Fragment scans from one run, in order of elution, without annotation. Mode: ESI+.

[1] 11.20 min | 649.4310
m/z|abundance
131.1151|62
301.6844|92
353.1830|60
491.7447|67
562.5282|63
580.0797|65
582.8936|100
622.0446|60
636.4019|83
641.3918|58

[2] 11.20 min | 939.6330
m/z|abundance
472.9703|2
594.3354|3
680.4897|2
686.4229|2
764.2948|2
773.7974|3
839.4832|2
842.9865|2
917.8793|3
939.6246|100

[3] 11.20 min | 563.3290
m/z|abundance
335.2462|63
383.8385|44
440.8148|51
441.8051|61
481.2796|35
491.8388|46
521.3437|100
527.3385|42
533.8720|42
540.8232|49

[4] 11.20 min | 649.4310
m/z|abundance
127.0827|43
165.1394|100
267.1983|36
406.1169|36
436.0855|81
475.2694|57
483.6958|39
520.3642|39
604.3713|39
606.2666|36

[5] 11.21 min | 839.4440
m/z|abundance
168.1098|1
177.0483|1
177.9911|1
309.2234|1
622.4288|1
689.4212|1
749.8043|1
770.1669|1
812.8582|2
839.4359|100

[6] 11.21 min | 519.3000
m/z|abundance
218.9260|8
285.0043|7
297.0098|10
353.0659|8
397.1254|41
397.1395|100
437.1240|17
438.1612|16
479.3118|8
519.3021|17

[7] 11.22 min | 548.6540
m/z|abundance
142.1245|55
203.1747|51
209.0855|49
335.2061|100
349.1136|100
403.3581|49
461.2804|60
467.1255|62
513.5218|70
520.1575|60

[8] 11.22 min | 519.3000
m/z|abundance
123.0865|6
224.0997|6
281.2458|5
299.0248|13
367.0910|6
395.1225|5
397.1335|100
398.1529|7
479.2873|7
479.3080|6

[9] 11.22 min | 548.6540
m/z|abundance
203.1755|31
323.2188|17
351.1960|16
384.1365|18
387.3328|19
453.2842|16
460.3936|16
494.6013|16
507.3217|19
548.6614|100

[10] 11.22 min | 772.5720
m/z|abundance
99.0823|15
148.1280|12
157.1212|100
175.1234|13
215.1613|32
233.1750|14
535.0048|26
693.4759|38
694.4843|13
740.1178|24

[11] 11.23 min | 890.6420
m/z|abundance
101.0618|100
117.0932|9
175.0934|6
175.1331|14
217.1451|31
218.1477|9
218.1547|6
275.1763|12
804.1053|12
890.6406|63

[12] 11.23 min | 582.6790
m/z|abundance
141.1722|66
316.2137|47
343.0206|44
357.1783|100
409.2978|61
461.2794|97
485.3010|56
541.2709|66
542.3011|64
574.3301|44

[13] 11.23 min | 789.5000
m/z|abundance
532.9677|5
568.1478|5
581.9816|7
678.4609|18
693.4788|12
714.5825|5
767.3856|5
771.9226|6
773.4038|17
789.5029|100

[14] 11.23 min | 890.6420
m/z|abundance
101.0584|67
101.0645|59
102.0677|9
117.0985|16
159.1017|11
175.1325|13
217.1466|27
333.2275|11
852.4908|13
890.6399|100

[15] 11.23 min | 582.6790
m/z|abundance
285.2118|100
329.0129|55
388.2130|80
443.7986|53
455.3118|82
502.1638|73
542.0929|53
545.9932|57
554.3356|73
563.6921|57

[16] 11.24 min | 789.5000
m/z|abundance
139.9133|50
251.1697|33
501.2240|30
621.8250|27
667.9526|27
685.4927|31
693.4807|100
697.0448|27
699.1113|31
722.0413|38

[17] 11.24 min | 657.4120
m/z|abundance
79.0578|57
117.0817|73
117.0924|92
156.0581|92
175.1350|100
301.0956|75
513.2604|78
531.1848|63
597.2935|92
641.4349|65

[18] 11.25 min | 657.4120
m/z|abundance
115.0731|82
125.1053|100
334.8906|53
362.1136|61
368.2907|53
395.9521|67
405.2583|67
507.6969|73
628.3884|65
648.8710|78

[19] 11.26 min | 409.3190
m/z|abundance
84.0937|57
105.0698|37
159.1202|37
224.1116|61
251.1726|100
327.0784|59
368.2040|54
369.2199|57
369.2901|43
374.0839|74

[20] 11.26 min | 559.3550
m/z|abundance
145.1239|35
186.1244|40
189.1571|48
368.9750|71
377.8021|47
388.0341|48
439.2858|51
502.2550|56
522.4515|100
554.8682|60

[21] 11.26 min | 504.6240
m/z|abundance
121.0666|49
133.1054|62
134.0613|100
145.0263|53
222.1467|85
287.1248|62
412.9372|70
422.2086|60
449.3288|53
464.3015|79

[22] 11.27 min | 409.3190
m/z|abundance
81.0687|36
82.0678|34
97.1075|100
107.0444|31
186.2301|36
191.1761|30
311.1539|30
369.2236|65
369.2811|72
391.3635|42

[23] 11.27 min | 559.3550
m/z|abundance
221.1396|26
245.1600|81
259.0884|33
264.1161|34
385.1804|78
431.4740|36
485.1219|51
508.3225|28
523.4763|100
541.1648|30

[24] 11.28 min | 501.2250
m/z|abundance
112.1150|57
135.0710|100
177.1640|40
197.0823|41
365.1594|49
385.1838|44
411.2493|41
427.2705|38
454.2701|41
470.8599|40

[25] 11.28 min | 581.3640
m/z|abundance
133.0861|100
245.1001|79
285.1295|68
385.1720|74
492.2274|77
498.2903|75
523.3049|62
538.2923|55
541.1967|87
581.3719|94

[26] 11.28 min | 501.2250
m/z|abundance
111.0890|29
135.0868|39
205.0098|78
295.1795|45
317.2042|41
379.1615|100
385.1674|50
386.1382|46
403.3097|32
484.3338|46

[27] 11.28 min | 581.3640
m/z|abundance
87.0469|59
104.1118|61
161.0428|85
313.2749|59
369.7726|66
395.1490|71
401.3466|61
536.2982|73
553.6713|88
554.3389|100

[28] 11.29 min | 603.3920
m/z|abundance
216.1740|100
219.1679|84
285.1662|86
373.1830|57
504.3195|70
505.3468|80
512.8176|75
522.2610|91
558.3574|68
563.4045|71

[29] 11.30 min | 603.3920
m/z|abundance
135.0447|4
227.1278|4
274.0907|4
304.1576|4
445.1765|3
458.1858|3
499.2877|3
505.3535|14
548.2736|3
603.4009|100

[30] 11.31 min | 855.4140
m/z|abundance
370.2359|2
419.8261|2
500.0291|2
554.3660|2
604.4638|3
688.3919|2
815.1389|2
837.5530|2
838.6048|3
855.4163|100

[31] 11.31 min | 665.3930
m/z|abundance
57.0339|60
101.0957|54
117.0755|56
175.1392|100
205.0534|58
330.1739|62
624.3227|63
634.4308|58
635.9313|60
646.0641|56

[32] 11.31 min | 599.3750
m/z|abundance
91.0594|13
117.0895|33
162.0818|20
184.0869|17
288.2140|11
297.1298|11
411.2630|10
476.9224|9
542.4427|15
599.3674|100

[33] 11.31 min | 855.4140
m/z|abundance
476.2732|4
500.5728|5
592.3985|4
615.5270|3
789.1416|3
837.4985|3
838.6299|3
839.3797|4
850.7563|18
855.4264|100

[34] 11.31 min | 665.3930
m/z|abundance
292.1566|22
337.2039|15
460.3705|12
495.2288|13
540.1026|10
625.3170|26
635.3587|14
647.5300|28
647.8760|11
665.3968|100

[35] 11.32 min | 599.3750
m/z|abundance
89.0661|9
117.0920|16
175.1335|11
208.0264|13
233.1743|11
350.2337|14
376.4556|10
401.1430|8
577.3757|28
599.3720|100

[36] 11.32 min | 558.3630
m/z|abundance
59.0522|47
93.0663|69
161.0540|51
162.0977|40
219.1776|45
233.1767|53
365.2685|55
470.3586|100
501.2493|85
519.2812|52

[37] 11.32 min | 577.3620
m/z|abundance
115.0790|10
117.0907|18
175.1308|13
193.1245|12
375.3179|13
479.2887|13
489.8890|9
537.2405|11
560.3343|10
577.3684|100

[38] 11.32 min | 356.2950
m/z|abundance
72.0822|35
91.0565|100
118.0851|35
119.0901|29
137.0450|30
181.1088|39
193.9922|29
255.2870|48
296.3429|59
325.2008|44

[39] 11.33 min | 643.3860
m/z|abundance
89.0635|67
119.0591|91
245.1557|67
314.2735|69
478.1130|67
483.2679|64
504.3124|69
518.3068|64
593.3828|100
621.8838|67

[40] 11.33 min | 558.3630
m/z|abundance
89.0630|84
161.9598|56
180.1043|60
305.0588|100
325.1260|60
371.2358|55
376.2662|91
463.2833|98
487.3299|85
518.2448|60

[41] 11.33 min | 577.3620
m/z|abundance
115.0735|32
117.0960|21
223.1207|14
254.2179|21
280.8133|15
301.0775|32
479.4102|19
491.3039|15
567.7859|14
577.3534|100

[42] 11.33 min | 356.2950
m/z|abundance
72.0811|85
97.0996|57
118.0900|98
147.0889|71
166.0839|55
199.0556|28
251.1914|100
298.2196|29
338.2433|39
338.2910|33

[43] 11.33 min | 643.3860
m/z|abundance
133.0879|13
203.1693|15
266.1837|15
301.0887|11
431.0145|12
541.3881|14
602.3909|15
614.3958|12
625.4102|12
643.3878|100

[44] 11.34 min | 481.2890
m/z|abundance
133.0890|62
320.1603|88
324.2149|52
351.0392|69
384.2076|63
387.0351|82
400.1962|46
408.7635|71
441.2659|58
458.8225|100

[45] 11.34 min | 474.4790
m/z|abundance
114.8943|43
261.2268|100
273.1410|46
392.3963|52
392.4075|82
415.3687|47
432.0656|61
433.2440|55
456.4525|53
457.3497|53

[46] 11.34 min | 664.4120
m/z|abundance
101.0603|45
177.1242|45
329.1929|52
579.3347|42
581.1901|46
624.3741|48
634.7150|45
636.4181|100
645.4770|43
647.4622|49

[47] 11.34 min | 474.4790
m/z|abundance
139.1265|3
233.0706|3
261.1809|4
303.1056|4
362.1593|5
392.4171|6
433.1609|5
433.2929|4
446.2603|3
474.4842|100

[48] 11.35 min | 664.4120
m/z|abundance
137.0652|96
215.0945|51
264.1765|64
331.0233|70
334.2103|51
520.6874|60
520.9659|57
535.5323|68
623.3433|55
635.4292|100

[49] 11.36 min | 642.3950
m/z|abundance
103.0245|84
111.1185|38
178.1180|42
265.1768|53
329.1419|100
381.8850|46
514.7740|46
601.3127|81
613.3861|53
623.3564|42

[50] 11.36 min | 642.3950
m/z|abundance
103.0392|4
133.0856|3
224.2128|3
433.2798|5
502.7989|5
536.3583|3
613.4070|3
613.9028|3
625.4155|6
642.4042|100

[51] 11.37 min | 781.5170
m/z|abundance
429.3768|73
436.1637|100
501.2434|35
536.6622|35
610.1136|36
636.8763|35
691.2354|44
700.3345|38
735.2286|44
752.4909|45

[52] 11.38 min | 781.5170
m/z|abundance
235.1644|3
330.9992|2
480.7443|2
632.3690|2
669.5623|3
722.4067|3
722.5210|2
763.2963|6
773.9155|2
781.5213|100

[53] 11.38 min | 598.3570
m/z|abundance
103.0392|89
148.1093|62
173.1197|91
201.1325|68
349.0263|57
363.9820|83
372.4426|81
502.2886|64
569.8828|100
589.8141|97

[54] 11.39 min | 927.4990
m/z|abundance
133.0870|1
614.2312|1
618.2142|2
667.2110|1
736.2010|1
787.9401|1
792.5040|2
823.3014|1
919.9623|2
927.4918|100

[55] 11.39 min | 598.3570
m/z|abundance
89.0607|61
115.0767|82
117.0835|57
117.0957|100
137.1022|77
155.1816|66
177.1163|96
247.1517|57
269.2530|70
280.1842|79

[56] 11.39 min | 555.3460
m/z|abundance
133.0849|14
261.2170|11
270.3239|17
348.7927|15
377.2870|10
409.3196|14
457.2595|12
523.3392|13
547.4451|14
555.3481|100

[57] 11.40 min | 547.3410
m/z|abundance
546.4089|1
547.3607|100
547.4092|2
547.4810|1

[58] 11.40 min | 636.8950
m/z|abundance
175.0927|55
228.1596|57
261.1021|57
342.8627|61
395.6855|59
463.3203|91
475.2366|68
556.3983|100
572.0269|86
606.8929|61

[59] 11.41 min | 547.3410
m/z|abundance
547.3612|100
547.4141|2
547.4301|1

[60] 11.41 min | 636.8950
m/z|abundance
226.8555|8
376.0962|4
386.4554|5
408.2764|5
409.0556|7
481.2937|5
483.9684|6
600.8566|6
619.3813|9
636.8972|100

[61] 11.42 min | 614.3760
m/z|abundance
116.0823|86
125.1015|63
158.9654|69
186.1240|81
269.7006|100
432.3745|92
481.1053|67
548.3419|73
551.2767|88
571.4305|65

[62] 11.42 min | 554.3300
m/z|abundance
103.0174|59
177.1154|100
256.2636|65
256.2736|65
319.2249|59
385.1776|63
417.2384|72
497.2481|65
513.3697|65
537.0312|61

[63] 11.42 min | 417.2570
m/z|abundance
111.0077|6
129.0193|100
130.0180|4
139.0027|22
147.0322|4
157.0109|13
185.0761|7
185.0832|18
185.0953|4
400.9905|4

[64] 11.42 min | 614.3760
m/z|abundance
146.0872|34
178.1206|40
213.1067|35
213.1216|44
273.1875|44
415.2652|35
489.0604|44
519.3135|36
591.0712|100
599.3976|82

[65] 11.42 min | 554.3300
m/z|abundance
101.0658|46
219.0449|45
255.2218|43
269.9608|43
312.8587|40
341.1342|39
341.3224|40
467.2834|67
525.3585|48
525.8435|100

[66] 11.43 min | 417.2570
m/z|abundance
111.0045|4
111.0113|6
129.0179|100
129.0260|23
130.0199|2
139.0024|16
147.0289|4
157.0137|12
185.0813|29
211.1513|3

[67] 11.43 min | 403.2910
m/z|abundance
155.1149|53
171.1323|55
229.9318|41
241.1959|54
270.8146|45
288.1733|42
322.3144|100
362.3038|35
363.1778|78
363.2431|57

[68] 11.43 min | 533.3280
m/z|abundance
59.0561|54
118.0980|91
159.1273|59
175.0616|50
207.0896|50
249.1272|54
257.2137|100
306.1665|64
421.8402|86
493.3266|75

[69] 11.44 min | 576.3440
m/z|abundance
117.0918|24
133.0643|24
223.1313|39
223.1572|27
261.1711|25
433.8101|32
547.3656|100
547.3799|33
548.3586|86
548.3874|66

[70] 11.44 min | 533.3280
m/z|abundance
117.0986|70
133.1037|63
193.1054|54
209.1188|44
250.1427|100
376.2319|56
395.3195|61
413.3784|46
447.2695|60
493.3365|47

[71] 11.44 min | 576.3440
m/z|abundance
311.9596|60
320.6532|100
349.2301|42
364.0580|42
368.0064|49
404.1138|51
406.9649|68
547.3508|45
547.8510|46
548.3540|67

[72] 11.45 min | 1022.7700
m/z|abundance
115.0746|3
117.0910|22
118.0933|2
175.1325|14
175.1431|8
233.1740|7
233.1830|3
523.3782|3
1005.7379|3
1022.7582|100

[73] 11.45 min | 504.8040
m/z|abundance
89.0620|62
167.0874|100
235.1053|64
332.1935|67
337.0034|55
344.2100|62
419.2429|57
463.3223|82
476.3780|72
488.3083|59

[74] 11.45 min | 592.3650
m/z|abundance
172.1000|6
280.9211|6
411.3480|16
411.3643|63
412.3559|49
412.3708|100
413.3657|9
429.3754|14
496.8761|7
578.1121|9

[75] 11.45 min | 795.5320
m/z|abundance
261.1290|2
439.2759|2
525.3411|2
601.3055|2
713.3697|1
738.4768|1
768.4824|1
778.4417|1
781.5946|1
795.5428|100

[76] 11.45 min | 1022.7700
m/z|abundance
115.0738|5
117.0894|14
175.1309|10
233.1736|5
291.2121|3
291.2233|3
465.3447|4
523.3783|3
1005.7180|4
1022.7568|100

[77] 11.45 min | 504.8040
m/z|abundance
233.1101|64
309.1349|80
333.2319|100
347.2671|59
383.1525|64
383.3219|59
407.2155|70
465.2996|64
474.7975|64
487.3721|70

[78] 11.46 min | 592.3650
m/z|abundance
133.0829|3
153.1323|8
163.0077|4
356.2180|4
411.3582|37
412.3656|100
413.3694|13
430.3652|6
472.3992|5
592.3738|40

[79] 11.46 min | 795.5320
m/z|abundance
153.0962|1
257.0488|1
404.1431|1
499.1430|2
632.0497|2
679.1403|2
682.2409|1
694.5730|1
696.2933|2
795.5438|100

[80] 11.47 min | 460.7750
m/z|abundance
129.0169|35
129.0225|33
133.0875|100
161.0993|36
185.0744|53
336.2031|45
342.3065|71
401.3008|56
420.2626|34
434.2595|55

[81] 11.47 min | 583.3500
m/z|abundance
133.0822|60
133.0898|84
177.1148|100
268.1931|54
314.0341|51
321.2392|55
363.2009|84
393.2470|66
426.9414|96
493.1471|61

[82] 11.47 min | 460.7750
m/z|abundance
99.0735|29
123.0452|34
185.0732|62
231.1333|30
248.0532|29
324.2311|29
416.2715|100
420.2572|67
421.1068|32
421.2619|73

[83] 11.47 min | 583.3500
m/z|abundance
89.0614|74
101.1033|60
125.1402|78
133.0900|48
177.1260|55
179.0737|48
470.2986|73
496.3087|75
547.3460|77
547.3740|100

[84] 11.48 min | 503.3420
m/z|abundance
59.0508|32
59.0542|17
87.0413|15
117.0918|100
175.1312|13
234.1827|16
291.2228|14
305.2279|29
349.2116|18
503.3480|47

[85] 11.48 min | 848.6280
m/z|abundance
133.0867|23
177.1137|14
221.1370|9
285.2828|10
309.1976|6
353.2128|6
831.5894|15
831.6360|14
832.6192|5
848.6316|100

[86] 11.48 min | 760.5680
m/z|abundance
89.0611|52
117.0868|12
133.0848|61
177.1158|13
285.2862|17
329.3047|15
547.3347|25
743.5396|34
743.5670|11
760.5789|100

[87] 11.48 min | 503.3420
m/z|abundance
59.0502|30
87.0458|14
89.0589|19
117.0911|100
145.1075|12
175.1320|22
233.1737|37
241.1244|14
273.9662|14
503.3426|26

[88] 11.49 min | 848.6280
m/z|abundance
133.0843|17
177.1151|8
197.2333|4
221.1443|4
265.1665|10
309.2036|4
349.2673|4
831.5975|20
832.6033|7
848.6318|100

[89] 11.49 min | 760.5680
m/z|abundance
89.0607|35
117.0925|12
133.0876|82
177.1121|46
285.2792|17
329.2983|10
329.3092|15
743.5458|50
743.5630|18
760.5739|100

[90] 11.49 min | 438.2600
m/z|abundance
115.0756|25
131.0664|23
133.0947|33
267.1163|26
327.1407|50
382.1676|53
397.2032|48
397.2589|23
422.3321|32
438.2645|100

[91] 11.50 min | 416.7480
m/z|abundance
93.0683|68
161.0237|97
177.0961|100
189.1624|92
197.0975|66
235.1662|58
245.2237|58
310.2067|58
311.2790|95
377.1975|63

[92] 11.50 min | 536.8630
m/z|abundance
96.0831|54
118.0941|44
163.1124|74
215.1401|45
241.2233|69
374.1630|48
413.8052|100
413.8164|42
495.8569|94
496.3318|84

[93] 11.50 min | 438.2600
m/z|abundance
89.0683|100
131.9609|60
147.1056|41
170.9910|48
256.1339|51
391.2807|73
397.1999|90
400.0745|68
414.1743|60
438.2564|67

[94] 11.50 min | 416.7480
m/z|abundance
177.0799|59
181.0811|62
199.1483|81
205.1263|100
229.1606|60
233.0534|53
304.1243|74
315.1676|79
334.8532|85
375.2610|55

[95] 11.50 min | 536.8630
m/z|abundance
158.1195|70
302.2695|66
313.8261|82
323.2884|100
347.2853|86
381.2112|68
389.2644|100
452.8112|73
509.3334|70
518.3283|68

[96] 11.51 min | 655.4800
m/z|abundance
89.0548|37
89.0620|50
97.1032|15
131.0686|14
133.0868|100
177.1136|28
178.1152|17
221.1409|14
325.1435|16
571.0269|17

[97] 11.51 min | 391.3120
m/z|abundance
85.1016|14
89.0627|100
107.0755|19
121.1063|10
123.1188|13
127.0443|12
133.0841|55
265.1826|15
345.2571|12
355.3173|10

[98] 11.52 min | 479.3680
m/z|abundance
71.0831|16
89.0615|100
133.0864|63
156.0556|22
157.0656|21
177.1165|20
318.1593|40
318.1686|20
367.1349|17
461.3352|18

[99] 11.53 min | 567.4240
m/z|abundance
71.0861|42
85.1013|29
87.0473|20
89.0585|48
89.0637|32
111.1177|15
133.0815|34
133.0912|100
177.1113|34
549.3146|16

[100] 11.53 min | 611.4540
m/z|abundance
58.0750|20
89.0605|61
133.0874|100
133.0971|26
177.1049|21
177.1160|24
221.1354|15
329.3183|14
335.2331|17
488.3424|11

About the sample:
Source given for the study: cover crops
Preparation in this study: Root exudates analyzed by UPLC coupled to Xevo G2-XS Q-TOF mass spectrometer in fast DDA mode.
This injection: material: root exudate
Title: CoverCrop RootExudates LCMS/MS DDA
Tags: cover crops
